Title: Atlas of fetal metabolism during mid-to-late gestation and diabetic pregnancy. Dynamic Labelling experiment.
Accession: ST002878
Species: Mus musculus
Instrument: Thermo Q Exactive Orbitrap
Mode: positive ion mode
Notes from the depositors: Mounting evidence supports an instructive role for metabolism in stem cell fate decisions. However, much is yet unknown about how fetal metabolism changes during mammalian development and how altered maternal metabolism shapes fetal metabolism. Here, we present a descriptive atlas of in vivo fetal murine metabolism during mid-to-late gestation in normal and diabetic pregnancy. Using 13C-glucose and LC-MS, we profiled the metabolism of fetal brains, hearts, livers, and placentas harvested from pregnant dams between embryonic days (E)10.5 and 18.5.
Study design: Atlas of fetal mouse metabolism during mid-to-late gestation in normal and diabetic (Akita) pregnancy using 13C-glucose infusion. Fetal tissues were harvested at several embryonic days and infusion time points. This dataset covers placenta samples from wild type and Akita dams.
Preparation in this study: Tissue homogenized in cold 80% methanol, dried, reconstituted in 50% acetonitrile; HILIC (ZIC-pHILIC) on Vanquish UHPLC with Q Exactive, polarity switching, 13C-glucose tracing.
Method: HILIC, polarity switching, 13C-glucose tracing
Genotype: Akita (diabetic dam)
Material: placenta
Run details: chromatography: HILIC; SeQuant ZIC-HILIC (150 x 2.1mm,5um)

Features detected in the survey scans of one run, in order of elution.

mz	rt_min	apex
263.073	7.98	1.6e4
445.163	7.98	1.5e4
98.060	7.98	1.4e4
136.048	7.98	1.4e4
234.024	7.98	1.3e4
74.097	7.98	1.1e4
124.039	7.98	7.4e3
274.989	7.98	5.4e3
178.058	7.98	4.7e3
209.068	8.05	7.3e4
114.066	8.05	6.9e4
144.065	8.05	5.9e4
405.008	8.05	4.9e4
168.065	8.05	4.3e4
239.031	8.05	3.4e4
193.094	8.05	3.4e4
450.156	8.05	3.2e4
217.081	8.05	2.9e4
576.191	8.05	2.4e4
123.044	8.05	2.0e4
126.055	8.05	1.8e4
426.989	8.05	1.5e4
210.106	8.05	1.3e4
306.047	8.05	1.2e4
277.094	8.05	1.2e4
614.106	8.05	1.2e4
273.047	8.05	1.0e4
111.044	8.05	8.7e3
96.045	8.05	8.3e3
112.076	8.05	8.3e3
195.005	8.05	7.1e3
235.080	8.10	5.4e4
207.972	8.10	4.2e4
248.159	8.10	3.7e4
112.114	8.10	3.5e4
284.171	8.10	3.5e4
235.091	8.10	3.4e4
163.060	8.10	2.3e4
112.116	8.10	2.0e4
637.134	8.10	1.8e4
408.232	8.10	1.6e4
342.138	8.10	1.5e4
144.993	8.10	1.2e4
387.098	8.10	9.5e3
228.123	8.10	4.9e3
325.112	8.15	6.6e4
749.105	8.15	4.8e4
201.964	8.15	4.0e4
172.071	8.15	3.4e4
236.072	8.15	3.4e4
164.073	8.15	2.8e4
771.087	8.15	2.8e4
145.049	8.15	2.7e4
351.211	8.15	2.3e4
293.083	8.15	2.3e4
180.087	8.15	1.8e4
890.123	8.15	1.6e4
375.094	8.15	1.2e4
546.026	8.15	1.2e4
241.985	8.15	1.1e4
371.124	8.15	1.1e4
167.979	8.15	9.8e3
272.087	8.15	9.5e3
122.096	8.15	9.3e3
298.096	8.21	6.6e4
130.159	8.21	4.8e4
276.166	8.21	4.2e4
182.057	8.21	3.7e4
348.990	8.21	3.2e4
798.862	8.21	3.0e4
124.937	8.21	2.6e4
231.026	8.21	2.2e4
591.035	8.21	2.0e4
319.160	8.21	1.5e4
290.145	8.21	1.4e4
490.008	8.21	1.4e4
133.049	8.21	1.4e4
364.993	8.21	1.3e4
484.140	8.21	1.2e4
321.000	8.21	1.1e4
264.089	8.21	1.1e4
115.039	8.21	8.9e3
976.387	8.21	7.9e3
139.123	8.21	7.3e3
212.063	8.21	6.8e3
234.184	8.21	6.1e3
121.101	8.21	4.9e3
327.008	8.27	7.1e4
320.217	8.27	7.0e4
450.017	8.27	6.6e4
569.053	8.27	6.5e4
424.063	8.27	5.1e4
446.045	8.27	4.8e4
212.105	8.27	4.7e4
212.103	8.27	4.1e4
205.034	8.27	3.7e4
798.954	8.27	3.7e4
262.102	8.27	3.3e4
161.992	8.27	3.0e4
223.074	8.27	2.9e4
468.027	8.27	2.6e4
732.625	8.27	2.2e4
221.076	8.27	2.1e4
212.108	8.27	1.9e4
587.063	8.27	1.7e4
732.054	8.27	1.6e4
342.982	8.27	1.4e4
326.237	8.27	1.4e4
343.011	8.27	1.4e4
304.160	8.27	1.4e4
732.792	8.27	1.4e4
732.207	8.27	1.3e4
976.165	8.27	1.3e4
143.023	8.27	1.3e4
488.000	8.27	1.1e4
158.081	8.27	9.7e3
878.547	8.27	9.7e3
423.181	8.27	8.6e3
290.085	8.27	7.7e3
212.128	8.27	7.2e3
181.980	8.27	6.0e3
232.117	8.27	6.0e3
220.181	8.27	5.5e3
153.102	8.27	5.2e3
310.309	8.27	4.8e3
315.078	8.32	5.7e4
268.102	8.32	3.8e4
639.121	8.32	3.5e4
220.003	8.32	3.4e4
308.090	8.32	3.4e4
148.071	8.32	3.4e4
732.457	8.32	2.5e4
304.078	8.32	2.2e4
798.773	8.32	2.1e4
245.073	8.32	2.1e4
878.749	8.32	2.1e4
262.138	8.32	2.1e4
106.050	8.32	1.9e4
559.156	8.32	1.9e4
230.186	8.32	1.9e4
799.227	8.32	1.9e4
878.648	8.32	1.7e4
810.413	8.32	1.7e4
878.847	8.32	1.6e4
357.054	8.32	1.3e4
420.161	8.32	1.3e4
248.087	8.32	1.1e4
349.072	8.32	9.7e3
798.588	8.32	9.7e3
424.984	8.32	9.5e3
133.060	8.32	8.3e3
397.146	8.32	7.9e3
286.067	8.32	6.2e3
349.053	8.37	6.9e4
175.082	8.37	3.7e4
253.007	8.37	2.8e4
799.136	8.37	2.5e4
799.044	8.37	2.2e4
275.170	8.37	2.0e4
810.687	8.37	2.0e4
810.595	8.37	1.7e4
535.144	8.37	1.6e4
798.681	8.37	1.6e4
422.222	8.37	1.3e4
743.129	8.37	1.3e4
465.076	8.37	1.2e4
810.504	8.37	1.1e4
878.446	8.37	9.2e3
321.950	8.37	7.1e3
333.085	8.37	6.7e3
283.966	8.43	2.8e4
732.373	8.43	2.4e4
305.948	8.43	2.2e4
732.289	8.43	1.9e4
371.035	8.43	1.8e4
799.317	8.43	1.3e4
401.916	8.43	1.2e4
403.924	8.43	9.5e3
879.048	8.43	9.2e3
321.921	8.43	6.6e3
337.151	8.43	5.5e3
147.112	8.48	2.7e4
152.070	8.48	2.6e4
110.060	8.48	2.5e4
134.044	8.48	2.0e4
191.066	8.48	2.0e4
748.294	8.48	1.9e4
298.136	8.48	1.5e4
372.188	8.48	1.4e4
278.880	8.48	1.3e4
287.063	8.48	8.8e3
423.898	8.48	8.1e3
99.044	8.48	8.1e3
109.028	8.54	6.4e4
262.906	8.54	5.6e4
562.152	8.54	4.8e4
346.039	8.54	4.1e4
176.961	8.54	2.5e4
380.856	8.54	2.0e4
234.144	8.54	2.0e4
